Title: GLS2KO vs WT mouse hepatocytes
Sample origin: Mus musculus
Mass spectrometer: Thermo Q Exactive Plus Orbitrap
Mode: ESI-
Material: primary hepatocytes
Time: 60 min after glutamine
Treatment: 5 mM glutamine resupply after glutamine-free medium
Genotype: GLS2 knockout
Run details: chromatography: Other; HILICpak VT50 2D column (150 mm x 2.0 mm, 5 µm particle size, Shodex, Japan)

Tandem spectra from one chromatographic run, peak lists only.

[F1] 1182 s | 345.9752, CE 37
100.9462	100
68.0938	55
160.0259	46
263.0316	44

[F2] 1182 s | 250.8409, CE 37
100.9463	100
250.8410	13
126.9054	11

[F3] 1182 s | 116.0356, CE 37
98.7378	100
92.2536	97
69.2851	91
56.7372	90
52.9870	87

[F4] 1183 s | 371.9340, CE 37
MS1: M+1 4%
126.9053	100

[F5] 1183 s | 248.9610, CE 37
98.9493	100
112.9859	11
126.9052	11

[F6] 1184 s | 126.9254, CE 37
126.9053	100
127.0479	1

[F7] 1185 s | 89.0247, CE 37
89.0250	100

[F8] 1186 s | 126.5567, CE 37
126.9053	100

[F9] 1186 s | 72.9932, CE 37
66.4368	100
72.9929	97

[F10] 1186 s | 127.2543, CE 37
126.9054	100
127.0500	1

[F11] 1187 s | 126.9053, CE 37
126.9053	100

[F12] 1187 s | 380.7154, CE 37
126.9054	100
380.7157	13

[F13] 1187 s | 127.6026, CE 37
113.0237	100
100.9622	94

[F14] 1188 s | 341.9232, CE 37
126.9054	100
72.4164	8
114.3411	4
336.2894	4
78.9359	3
59.6628	3

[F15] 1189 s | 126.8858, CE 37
126.9053	100

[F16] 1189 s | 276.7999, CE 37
126.9053	100
276.7999	77

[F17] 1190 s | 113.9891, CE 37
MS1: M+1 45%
54.2988	100
51.5997	96
70.2714	94
68.5315	93
57.9300	90

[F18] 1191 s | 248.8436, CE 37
98.9492	100
248.8439	16
126.9051	11
112.9859	8

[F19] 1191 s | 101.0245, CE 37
84.9515	100

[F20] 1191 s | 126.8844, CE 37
126.9053	100
127.0512	1

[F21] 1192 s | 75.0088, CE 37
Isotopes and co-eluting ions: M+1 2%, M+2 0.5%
75.0089	100
72.9932	5

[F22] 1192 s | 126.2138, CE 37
126.2175	100
57.5607	48

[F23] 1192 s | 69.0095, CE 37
50.3871	100
69.0097	88

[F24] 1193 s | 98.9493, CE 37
98.9494	100
82.9545	4

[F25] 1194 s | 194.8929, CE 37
126.9054	100
194.8930	4

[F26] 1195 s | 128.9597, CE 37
72.9499	100
125.3856	71

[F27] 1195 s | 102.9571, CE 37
59.0139	100
75.1404	6

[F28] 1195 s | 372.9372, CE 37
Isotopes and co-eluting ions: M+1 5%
126.9054	100
72.3975	5
342.1905	3
76.7532	3
132.7666	2
245.1586	2

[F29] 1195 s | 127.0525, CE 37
126.9054	100

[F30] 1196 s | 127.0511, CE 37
126.9054	100
127.0493	1

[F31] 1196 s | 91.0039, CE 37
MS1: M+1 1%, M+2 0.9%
71.3644	100
71.3681	95
51.0026	47
56.7814	46
61.9024	42

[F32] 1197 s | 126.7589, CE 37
126.9053	100

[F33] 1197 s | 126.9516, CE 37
126.9053	100
127.0491	1

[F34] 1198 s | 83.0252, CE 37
83.0253	100
71.5596	20
64.4699	5
56.7720	5

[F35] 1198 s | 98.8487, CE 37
82.9543	100
98.8488	23

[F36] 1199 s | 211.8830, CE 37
126.9052	100
140.2419	3
61.2506	3
176.9313	3
115.4669	3
130.5868	3
65.0473	3
51.3546	3

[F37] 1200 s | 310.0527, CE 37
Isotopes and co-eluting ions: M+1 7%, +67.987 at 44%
102.0563	100
174.0772	89
126.9049	55
170.0433	42
266.1107	37
237.0874	27

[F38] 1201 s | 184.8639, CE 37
126.9054	100
184.8640	44
71.5468	19
92.5214	4
142.8419	4
126.6601	4
99.2157	4
57.4776	3
54.5003	3

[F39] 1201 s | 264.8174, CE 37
98.9493	100
126.9054	82
264.8182	13
52.0300	7

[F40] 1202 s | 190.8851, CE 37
190.8852	100
174.8902	30
172.1373	6
52.3209	6
76.2283	5

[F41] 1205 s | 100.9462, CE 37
100.9463	100
84.9514	4

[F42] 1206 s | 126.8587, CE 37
126.9054	100

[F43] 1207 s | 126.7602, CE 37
126.9054	100
127.0499	1

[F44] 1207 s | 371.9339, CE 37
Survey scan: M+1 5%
126.9053	100

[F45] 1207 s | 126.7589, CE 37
126.9054	100
127.0516	1

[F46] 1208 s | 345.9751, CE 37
100.9462	100
238.0948	47
332.9630	26
302.3571	25
272.1378	24
124.9920	21
231.2095	21
62.9757	20
52.9139	20

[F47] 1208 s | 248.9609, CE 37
98.9493	100
126.9054	12
112.9859	7

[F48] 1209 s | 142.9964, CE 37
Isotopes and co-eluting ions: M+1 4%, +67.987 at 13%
75.0089	100
132.9253	14
132.9357	12
68.9195	11

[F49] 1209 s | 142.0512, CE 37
53.9331	100

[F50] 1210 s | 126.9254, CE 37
126.9053	100
127.0496	1

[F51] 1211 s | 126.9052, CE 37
126.9053	100
127.0486	1

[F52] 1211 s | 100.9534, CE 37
84.9513	100

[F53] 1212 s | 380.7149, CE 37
126.9054	100
380.7159	12

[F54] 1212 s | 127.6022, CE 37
72.6464	100
50.5370	69
93.1923	67
72.6428	59
64.6115	55
68.2932	52

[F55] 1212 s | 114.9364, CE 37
114.9364	100
97.1140	12
66.0071	12

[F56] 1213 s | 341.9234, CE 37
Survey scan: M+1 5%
126.9053	100
72.4159	7
68.7706	4
97.3810	4
215.4786	4
315.6968	4
340.2838	3
57.7107	3
192.5886	3
79.4786	3

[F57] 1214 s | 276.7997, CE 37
126.9053	100
276.7998	67

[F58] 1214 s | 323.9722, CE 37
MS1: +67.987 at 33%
126.9054	100
54.0435	4
102.0559	4
176.0380	4
149.0025	4

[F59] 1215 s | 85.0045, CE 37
85.0044	100
77.1032	43
50.4998	42

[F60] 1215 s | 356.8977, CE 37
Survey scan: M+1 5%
126.9053	100
72.4054	6
91.7523	4
98.3608	4
139.5372	4
280.7301	4
145.5284	3
101.2981	3

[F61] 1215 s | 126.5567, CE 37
126.9053	100

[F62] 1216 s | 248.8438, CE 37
98.9493	100
248.8439	15
126.9053	11
112.9860	6

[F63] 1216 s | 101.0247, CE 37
84.9514	100

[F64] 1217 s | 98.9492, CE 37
98.9493	100
82.9544	4

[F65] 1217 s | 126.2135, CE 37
126.2145	100
70.4175	29

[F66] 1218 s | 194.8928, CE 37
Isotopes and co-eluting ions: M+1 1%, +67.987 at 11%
126.9054	100
194.8928	3

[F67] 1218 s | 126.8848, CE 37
126.9053	100

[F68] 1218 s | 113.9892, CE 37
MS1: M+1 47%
72.4463	100
56.9208	84

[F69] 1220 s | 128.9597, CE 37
71.6503	100
72.8130	48
61.6610	45
110.5565	45
57.4347	43
71.6536	42
62.3040	41
58.7144	41
51.6744	39

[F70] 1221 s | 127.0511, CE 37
126.9052	100

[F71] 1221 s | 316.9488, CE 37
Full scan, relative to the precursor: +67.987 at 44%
112.9859	100
126.9052	21
251.2217	9

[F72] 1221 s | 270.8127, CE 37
126.9053	100
71.3668	7

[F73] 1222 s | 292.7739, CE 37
126.9053	100
292.7738	32

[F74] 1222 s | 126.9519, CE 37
126.9051	100
127.0482	1

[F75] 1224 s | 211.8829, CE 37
126.9053	100
71.4904	15
211.8836	7
150.3073	3
125.9073	3

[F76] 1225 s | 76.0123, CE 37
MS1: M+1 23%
76.0123	100
71.2686	85
61.5431	14
55.4417	13
51.0471	12

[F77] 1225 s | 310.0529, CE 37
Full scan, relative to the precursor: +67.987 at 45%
102.0565	100
174.0781	91
170.0447	55
126.9060	50
87.9979	24

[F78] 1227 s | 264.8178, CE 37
98.9493	100
126.9055	67
135.1530	7
239.1790	7
52.8976	6
264.8174	6
121.0844	6
96.8549	6

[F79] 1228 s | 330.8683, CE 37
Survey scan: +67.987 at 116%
126.9054	100
194.8938	36
72.5964	25
243.0117	18
51.1508	17
135.6223	16
129.3544	14

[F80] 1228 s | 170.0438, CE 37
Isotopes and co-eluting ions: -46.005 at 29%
102.0563	100
72.0973	12
148.9832	7
124.1268	5
56.9130	5

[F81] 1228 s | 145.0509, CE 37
69.8016	100
64.7858	86
64.1614	83

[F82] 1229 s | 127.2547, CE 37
126.9054	100

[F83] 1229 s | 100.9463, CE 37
100.9464	100
84.9514	4

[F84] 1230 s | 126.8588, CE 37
126.9053	100

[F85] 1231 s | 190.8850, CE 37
190.8852	100
174.8905	10
135.0466	6
163.0458	5
169.8179	5

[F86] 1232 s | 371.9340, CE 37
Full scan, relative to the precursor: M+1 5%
126.9054	100

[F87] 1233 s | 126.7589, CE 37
126.9052	100
127.0492	1

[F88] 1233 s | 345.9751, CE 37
100.9465	100
161.0875	26
101.1272	25
83.8921	24

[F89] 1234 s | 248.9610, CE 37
98.9493	100
126.9052	10
112.9858	7

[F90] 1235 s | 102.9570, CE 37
59.0138	100
77.6128	6
97.4213	4

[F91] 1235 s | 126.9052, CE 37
126.9052	100

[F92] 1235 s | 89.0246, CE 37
89.0247	100
72.6186	64
62.1365	49
56.3050	46
51.9149	41

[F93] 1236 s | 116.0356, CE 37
61.9333	100
97.8614	84
52.9876	80
98.0141	79
66.0607	79
79.0891	74
97.9497	73
93.9371	73
59.9674	72
99.0661	72

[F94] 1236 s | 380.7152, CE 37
126.9053	100
380.7158	12

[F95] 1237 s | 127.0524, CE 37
126.9053	100

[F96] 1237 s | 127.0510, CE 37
126.9053	100
127.0499	1

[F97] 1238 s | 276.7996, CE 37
126.9053	100
276.8000	92

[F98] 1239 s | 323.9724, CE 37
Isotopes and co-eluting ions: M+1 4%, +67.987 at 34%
126.9054	100
251.9503	9
182.4017	5
54.4904	4
197.0128	4
239.6790	4

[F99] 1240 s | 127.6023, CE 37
90.4595	100
70.0445	90
82.2549	73
99.5976	72
86.7548	69

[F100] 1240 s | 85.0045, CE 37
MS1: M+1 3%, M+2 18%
85.0044	100
75.4994	49
50.7513	44
65.8432	43

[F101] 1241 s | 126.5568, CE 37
126.9053	100

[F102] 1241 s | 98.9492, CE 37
98.9493	100
82.9544	5

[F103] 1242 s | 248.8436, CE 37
98.9493	100
248.8442	17
126.9054	10
112.9860	9

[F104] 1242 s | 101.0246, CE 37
84.9514	100

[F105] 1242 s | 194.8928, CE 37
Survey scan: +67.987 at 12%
126.9054	100
194.8927	4

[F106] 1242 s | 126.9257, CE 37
126.9053	100
127.0516	1

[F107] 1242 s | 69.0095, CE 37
69.0097	100
53.6416	52
50.5064	50
66.0989	45

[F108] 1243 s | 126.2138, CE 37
126.2156	100
72.6662	44
63.3621	21
119.8949	21
55.9438	21
74.9921	20

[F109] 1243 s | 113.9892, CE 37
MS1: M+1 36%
75.7686	100
56.7583	96
66.1831	93

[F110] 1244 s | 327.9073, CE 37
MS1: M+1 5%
126.9052	100
70.9926	11

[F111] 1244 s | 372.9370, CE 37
126.9052	100
72.3763	3
72.6464	3
72.3800	2
120.6787	2
227.1470	2
127.7730	2
84.5167	2
153.0206	2
78.2426	2

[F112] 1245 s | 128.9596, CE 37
71.9744	100
71.9711	76
109.3454	67

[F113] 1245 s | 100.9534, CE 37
84.9514	100

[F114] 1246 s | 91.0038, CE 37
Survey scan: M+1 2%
71.5065	100
71.5030	38
72.2707	32
70.4768	23

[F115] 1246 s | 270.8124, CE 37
126.9054	100
71.2353	5
270.8129	2

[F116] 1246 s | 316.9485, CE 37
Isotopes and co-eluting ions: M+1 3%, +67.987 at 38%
112.9860	100
126.9055	31
240.1742	9
311.1838	9
153.1195	8
103.0354	7

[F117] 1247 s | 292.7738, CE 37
126.9053	100
292.7736	29

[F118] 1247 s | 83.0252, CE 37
83.0253	100
70.9005	36
70.8976	6
